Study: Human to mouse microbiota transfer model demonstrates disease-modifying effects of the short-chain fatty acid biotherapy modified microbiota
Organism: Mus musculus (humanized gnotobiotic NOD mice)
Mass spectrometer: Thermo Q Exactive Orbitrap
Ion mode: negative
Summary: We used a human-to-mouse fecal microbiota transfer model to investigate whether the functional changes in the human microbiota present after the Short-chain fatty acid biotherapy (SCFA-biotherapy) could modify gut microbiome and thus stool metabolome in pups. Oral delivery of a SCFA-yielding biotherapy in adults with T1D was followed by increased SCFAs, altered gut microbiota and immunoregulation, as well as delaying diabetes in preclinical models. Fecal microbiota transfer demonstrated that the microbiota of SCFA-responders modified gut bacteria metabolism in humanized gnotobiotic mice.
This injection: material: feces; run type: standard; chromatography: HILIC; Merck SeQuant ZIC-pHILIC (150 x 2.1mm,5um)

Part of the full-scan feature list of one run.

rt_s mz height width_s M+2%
1402 94.9927 7.5e4 8 -
1403 281.8715 4.9e4 168 -
1403 343.8383 4.3e4 43 -
1403 644.7172 3.2e4 24 -
1404 278.8644 3.0e4 70 -
1406 480.7945 3.1e4 89 -
1406 90.9792 2.9e4 24 -
1407 522.7813 3.2e4 33 -
1410 94.9928 8.4e4 11 -
1410 152.9269 5.7e4 226 -
1411 538.7545 3.1e4 15 -
1412 447.8045 2.9e4 21 -
1413 156.9084 6.2e4 22 -
1414 364.8287 3.0e4 87 -
1415 372.8679 3.0e4 135 -
1415 397.8324 2.9e4 24 -
1416 561.7581 2.9e4 10 -
1418 529.7690 3.1e4 68 -
1419 370.8471 3.3e4 29 -
1421 340.8286 2.9e4 20 -
1427 94.9928 8.7e4 17 -
1430 540.7645 3.0e4 21 -
1431 470.7961 3.0e4 38 -
1435 440.8187 3.1e4 45 -
1436 299.8570 3.0e4 55 -
1437 90.9610 3.0e4 43 -
1438 414.8039 2.9e4 76 -
1441 502.7857 3.1e4 15 -
1448 132.0567 3.5e4 111 -
1458 94.9928 1.1e5 36 -
1465 445.7975 3.2e4 5 -
1473 277.8954 3.1e4 73 -
1475 533.7757 3.1e4 50 -
1476 347.8595 4.1e4 10 -
1482 572.7537 3.4e4 43 -
1482 440.8178 3.4e4 38 -
1483 94.9928 1.1e5 13 -
1487 138.9143 5.1e4 235 -
1487 375.8456 3.5e4 28 -
1490 540.7644 2.9e4 29 -
1490 107.0362 2.9e4 58 -
1495 467.7861 3.3e4 9 -
1499 90.9612 3.1e4 70 -
1500 94.9928 1.2e5 16 -
1501 307.8699 3.3e4 23 -
1502 90.9805 3.0e4 68 -
1508 499.7760 3.5e4 26 -
1511 94.9928 1.2e5 27 -
1511 532.7760 2.9e4 14 -
1516 120.0567 2.9e4 180 -
1518 464.8200 3.1e4 53 -
1521 561.7582 3.0e4 17 -
1526 269.8801 3.1e4 27 -
1530 320.8494 3.0e4 61 -
1532 360.8255 3.0e4 36 -
1533 238.9122 3.3e4 13 -
1534 238.9076 3.9e4 27 -
1535 538.7544 3.5e4 33 -
1538 462.8061 3.4e4 34 -
1538 476.7870 3.1e4 93 -
1541 427.8116 3.2e4 94 -
1545 188.9541 3.5e4 333 -
1546 238.9120 3.9e4 11 -
1547 100.0040 9.9e4 40 -
1547 299.8573 3.6e4 35 -
1548 387.8354 3.0e4 39 -
1548 270.8761 4.1e4 52 -
1548 90.9652 3.0e4 18 -
1550 94.9928 1.3e5 20 -
1550 286.3802 3.3e4 15 -
1552 396.8237 4.5e4 41 -
1554 249.8833 6.0e4 123 -
1554 186.9205 3.1e4 52 -
1555 118.9662 1.0e5 261 -
1556 377.8385 3.7e4 69 -
1557 100.0039 1.3e5 8 -
1557 330.8567 4.2e4 96 -
1560 168.9611 3.4e4 143 -
1560 302.8995 2.9e4 23 -
1561 199.9101 3.9e4 21 -
1561 310.8530 3.3e4 110 -
1561 317.8659 2.9e4 19 -
1562 234.8924 3.0e4 8 -
1565 282.8694 1.1e5 256 -
1565 94.9928 1.0e5 10 -
1565 340.8727 4.3e4 46 -
1565 472.8078 3.0e4 55 -
1567 302.8658 1.4e5 246 -
1569 347.8594 3.6e4 93 -
1571 157.9466 3.1e4 288 -
1572 385.8250 8.3e4 130 -
1573 408.8303 9.5e4 102 -
1573 269.8801 3.3e4 19 -
1573 387.8362 2.9e4 10 -
1574 204.9320 5.3e4 190 -
1574 208.9154 4.2e4 61 -
1574 272.8644 3.2e4 130 -
1574 440.8186 3.1e4 70 -
1575 94.9928 1.0e5 16 -
1576 512.7817 3.4e4 33 -
1577 238.9078 4.8e4 60 -
1577 644.7170 3.5e4 50 -
1577 92.9755 3.0e4 233 -
1578 178.9510 6.5e4 142 -
1578 455.7943 4.6e4 47 -
1578 591.7366 3.6e4 49 -
1579 230.9113 6.1e4 127 -
1579 263.8879 4.1e4 4 -
1579 184.9380 3.7e4 178 -
1579 92.9673 3.2e4 162 -
1580 130.9638 3.1e4 128 -
1580 437.8092 3.0e4 35 -
1583 413.8077 3.3e4 67 -
1584 480.7941 3.0e4 57 -
1584 200.9329 6.1e4 344 -
1584 90.9651 3.2e4 36 -
1585 438.8070 8.0e4 89 -
1585 405.8216 7.4e4 90 -
1585 364.8292 3.1e4 10 -
1586 355.8480 1.4e5 125 -
1587 94.9928 1.1e5 20 -
1588 458.8039 7.5e4 86 -
1588 586.7568 3.4e4 5 -
1588 562.7546 2.9e4 45 -
1589 286.3800 3.1e4 36 -
1590 160.9359 4.7e4 226 -
1591 491.7897 6.4e4 76 -
1591 499.7765 3.2e4 52 -
1591 372.8678 3.2e4 77 -
1592 508.7759 4.9e4 63 -
1592 564.7670 3.2e4 26 -
1593 236.4062 3.1e4 48 -
1594 332.8434 5.4e4 85 -
1595 611.7314 2.9e4 25 -
1596 594.7451 5.7e4 31 -
1596 462.8064 3.7e4 45 -
1596 509.7736 3.2e4 29 -
1597 272.8883 6.6e4 27 -
1598 94.9643 9.7e4 416 -
1598 375.8448 4.4e4 68 -
1599 396.8234 5.4e4 63 -
1600 614.7415 3.2e4 29 -
1606 417.8127 3.0e4 33 -
1607 94.9928 1.1e5 7 -
1607 519.7726 3.0e4 83 -
1609 464.8209 6.4e4 32 -
1609 511.7858 6.1e4 37 -
1609 564.7665 3.7e4 21 -
1610 358.8566 1.5e5 91 -
1610 544.7718 5.3e4 48 -
1610 402.8390 4.8e4 36 -
1610 502.7852 4.3e4 20 -
1610 472.8088 4.1e4 49 -
1611 299.8823 3.5e4 14 -
1612 369.8517 5.2e4 40 -
1612 514.7947 4.9e4 28 -
1612 572.7551 3.0e4 22 -
1613 361.8650 1.3e5 36 -
1613 500.8158 8.3e4 28 -
1613 277.8956 3.8e4 8 -
1613 597.7528 3.7e4 35 -
1613 522.7828 3.1e4 16 -
1613 567.7755 3.1e4 14 -
1614 196.9357 1.3e5 420 -
1614 258.9087 5.3e4 30 -
1614 547.7801 4.0e4 35 -
1615 461.8126 9.0e4 48 -
1615 378.8530 5.0e4 10 -
1615 325.8747 4.3e4 31 -
1615 497.8066 4.3e4 24 -
1615 223.9184 2.9e4 69 -
1615 517.8013 3.7e4 17 -
1615 700.7070 3.2e4 45 -
1615 433.8288 3.1e4 8 -
1615 616.7352 2.9e4 13 -
1616 344.8766 5.2e4 35 -
1616 447.8325 4.2e4 16 -
1616 561.7582 3.5e4 45 -
1617 494.7986 1.3e5 59 -
1617 411.8388 1.0e5 35 -
1617 441.8159 8.8e4 82 -
1617 349.8555 8.1e4 22 -
1617 634.7355 3.1e4 32 -
1617 583.7514 2.9e4 15 -
1618 289.8878 3.0e4 6 -
1619 428.8265 1.4e5 114 -
1619 453.8296 6.8e4 14 -
1619 350.8697 5.4e4 48 -
1619 600.7626 5.0e4 31 -
1619 534.7903 4.0e4 31 -
1619 90.9817 3.8e4 24 -
1619 100.9971 3.4e4 5 -
1620 414.8463 6.4e4 17 -
1620 238.9131 6.1e4 36 -
1620 311.8916 5.7e4 17 -
1620 444.8260 4.0e4 17 -
1620 289.3885 3.8e4 31 -
1620 516.7898 3.3e4 39 -
1620 364.8729 3.0e4 18 -
1620 256.4024 3.0e4 60 -
1621 400.8678 8.2e4 23 -
1621 478.8320 2.9e4 19 -
1621 352.8630 2.9e4 35 -
1623 240.8811 4.2e4 8 -
1623 246.8976 3.7e4 8 -
1624 140.9192 1.6e5 17 -
1624 142.9171 1.3e5 22 -
1624 101.9808 7.2e4 14 -
1624 174.9089 6.1e4 9 -
1624 165.8943 4.8e4 6 -
1624 190.9306 4.0e4 4 -
1624 157.0254 3.9e4 13 -
1624 157.9762 3.9e4 10 -
1624 88.9880 3.1e4 53 -
1625 112.0040 1.4e5 23 -
1625 145.9706 5.8e4 7 -
1625 87.0087 5.0e4 55 -
1625 182.9226 4.4e4 23 -
1625 247.9899 4.3e4 6 -
1625 145.0254 3.7e4 9 -
1625 171.0410 3.5e4 7 -
1625 112.9992 3.4e4 57 -
1626 356.1715 1.4e5 8 -
1626 102.0196 1.2e5 14 -
1626 128.0353 1.2e5 117 -
1626 127.0148 1.0e5 10 -
1626 115.0148 9.3e4 13 -
1626 126.0196 8.8e4 25 -
1626 139.0148 8.2e4 13 -
1626 116.0352 7.6e4 19 -
1626 108.9373 7.5e4 10 -
1626 180.9262 7.4e4 9 -
1626 130.0145 7.0e4 24 -
1626 142.0257 6.2e4 18 -
1626 87.0198 5.7e4 18 -
1626 103.0036 5.6e4 27 -
1626 88.0040 5.1e4 10 -
1626 154.0257 4.9e4 21 -
1626 158.9441 4.6e4 8 -
1626 130.9923 4.6e4 6 -
1626 126.0388 3.7e4 8 -
1626 155.0098 3.3e4 23 -
1626 192.0263 3.1e4 6 -
1627 129.0305 1.4e5 14 -
1627 119.9469 1.3e5 9 -
1627 329.1527 7.5e4 8 -
1627 124.0152 6.7e4 13 -
1627 94.9250 5.1e4 8 -
1627 136.0153 5.0e4 8 -
1627 109.0042 4.5e4 10 -
1627 140.9134 3.5e4 5 -
1627 132.0302 3.4e4 28 -
1628 190.8945 1.4e5 8 -
1628 112.0403 1.1e5 13 -
1628 168.0416 9.7e4 15 -
1628 257.8191 9.0e4 5 -
1628 314.9302 8.9e4 8 -
1628 391.9079 8.7e4 7 -
1628 197.8079 8.5e4 8 -
1628 134.8946 8.0e4 12 -
1628 182.0571 7.7e4 11 -
1628 233.9242 6.6e4 8 -
1628 151.0400 6.6e4 13 -
1628 135.0199 6.5e4 14 -
1628 161.0123 5.8e4 5 -
1628 156.9082 5.7e4 10 -
1628 219.8453 5.6e4 4 -
1628 117.0305 5.5e4 12 -
1628 121.9441 5.3e4 7 -
1628 192.1154 4.8e4 14 -
1628 140.9337 4.8e4 9 -
1628 195.8109 4.4e4 8 -
1628 90.0195 4.4e4 17 -
1628 242.1762 3.7e4 9 -
1628 214.9142 3.7e4 8 -
1628 132.0665 3.4e4 7 -
1629 123.0200 1.6e5 19 -
1629 209.9339 1.5e5 7 -
1629 150.9380 1.5e5 11 -
1629 110.0247 1.3e5 14 -
1629 101.0356 1.3e5 16 -
1629 118.9516 1.3e5 10 -
1629 120.0202 1.2e5 11 -
1629 117.0194 1.1e5 30 -
1629 150.0308 1.1e5 23 -
1629 155.0462 1.1e5 12 -
1629 237.9494 1.0e5 9 -
1629 153.0305 9.9e4 13 -
1629 255.8220 9.2e4 5 -
1629 315.9276 8.1e4 5 -
1629 215.0424 7.3e4 15 -
1629 94.0298 7.1e4 16 -
1629 94.0046 7.0e4 15 -
1629 180.0414 7.0e4 17 -
1629 165.0415 6.9e4 12 -
1629 188.9655 6.8e4 11 -
1629 156.0415 6.8e4 12 -
1629 172.0280 6.7e4 7 -
1629 153.0669 6.6e4 14 -
1629 96.0453 6.3e4 9 -
1629 171.0775 6.1e4 10 -
1629 124.0403 5.3e4 12 -
1629 128.0465 5.2e4 8 -
1629 164.8360 5.1e4 5 -
1629 85.0042 5.0e4 24 -
1629 299.8198 4.8e4 4 -
1629 119.0354 4.7e4 14 -
1629 162.0309 4.5e4 9 -
1629 114.0559 4.4e4 15 -
1629 188.0233 4.2e4 8 -
1629 131.0460 4.1e4 11 -
1629 140.0353 4.0e4 10 -
1629 379.1344 3.8e4 4 -
1629 295.9204 3.7e4 7 -
1629 128.0101 3.2e4 50 -
1629 203.0422 3.0e4 4 -
1630 294.1346 1.6e5 8 -
1630 103.0148 1.5e5 62 -
1630 412.8733 1.3e5 6 -
1630 126.0559 1.1e5 14 -
1630 143.0461 1.1e5 15 -
1630 277.1444 1.0e5 9 -
1630 338.8943 8.4e4 8 -
1630 179.0574 8.1e4 15 -
1630 246.0572 7.9e4 7 -
1630 130.9572 7.7e4 9 -
1630 316.8836 7.3e4 5 -
1630 132.8677 7.2e4 10 -
1630 249.1496 7.0e4 13 -
1630 142.0508 7.0e4 20 -
1630 234.9323 6.8e4 8 -
1630 287.9116 6.0e4 6 -
1630 167.9832 5.3e4 13 -
1630 118.0509 5.2e4 9 -
1630 165.0306 5.1e4 8 -
1630 230.9164 5.0e4 7 -
1630 152.9391 4.9e4 7 -
1630 211.9310 4.9e4 6 -
1630 149.0356 4.8e4 16 -
1630 171.8314 4.7e4 7 -
1630 108.0453 4.5e4 13 -
1630 168.9805 4.4e4 9 -
1630 234.9211 4.4e4 9 -
1630 166.0264 4.4e4 7 -
1630 194.9885 4.0e4 6 -
1630 136.0404 3.3e4 14 -
1630 184.9943 3.2e4 8 -
1630 212.9282 3.1e4 5 -
1631 170.9968 1.6e5 7 -
1631 127.9481 1.4e5 7 -
1631 119.0250 1.4e5 11 -
1631 86.0246 1.4e5 13 -
1631 127.9782 1.3e5 7 -
1631 174.9546 1.2e5 12 -
1631 189.8579 1.2e5 6 -
1631 115.0399 1.2e5 34 -
1631 237.1092 1.2e5 9 -
1631 151.0512 1.1e5 14 -
1631 176.9292 1.0e5 7 -
1631 271.0611 1.0e5 6 -
1631 232.9368 9.7e4 9 -
1631 185.1546 9.4e4 7 -
1631 127.0876 9.1e4 12 -
1631 214.8800 8.6e4 7 -
1631 377.1371 8.6e4 7 -
1631 414.8723 8.0e4 7 -
1631 199.0472 8.0e4 9 -
1631 134.8652 7.6e4 19 -
1631 310.9017 7.3e4 8 -
1631 133.0407 7.3e4 7 -
1631 155.9469 6.3e4 9 -
1631 147.0310 6.2e4 14 -
1631 170.0570 5.4e4 14 -
1631 156.9549 5.2e4 12 -
1631 133.0870 5.2e4 11 -
1631 207.0888 4.9e4 7 -
1631 112.0152 4.8e4 14 -
1631 100.9890 4.4e4 9 -
1631 165.0669 4.1e4 17 -
1631 153.0420 3.9e4 10 -
1631 149.0606 3.5e4 10 -
1632 162.9028 1.5e5 9 -
1632 126.0308 1.5e5 13 -
1632 139.0512 1.4e5 13 -
1632 105.0457 1.2e5 16 -
1632 98.0611 1.1e5 12 -
1632 161.0468 1.1e5 8 -
1632 137.0468 1.1e5 13 -
1632 272.8832 9.7e4 7 -
1632 135.0312 9.4e4 18 -
1632 138.9704 9.1e4 9 -
1632 141.0670 8.1e4 13 -
1632 160.0516 8.1e4 9 -
1632 396.8641 8.1e4 5 -
1632 277.9315 7.9e4 9 -
1632 130.0873 7.6e4 13 -
1632 191.0574 7.5e4 12 -
1632 178.0622 7.4e4 12 -
1632 151.0625 7.4e4 8 -
1632 255.8815 7.3e4 8 -
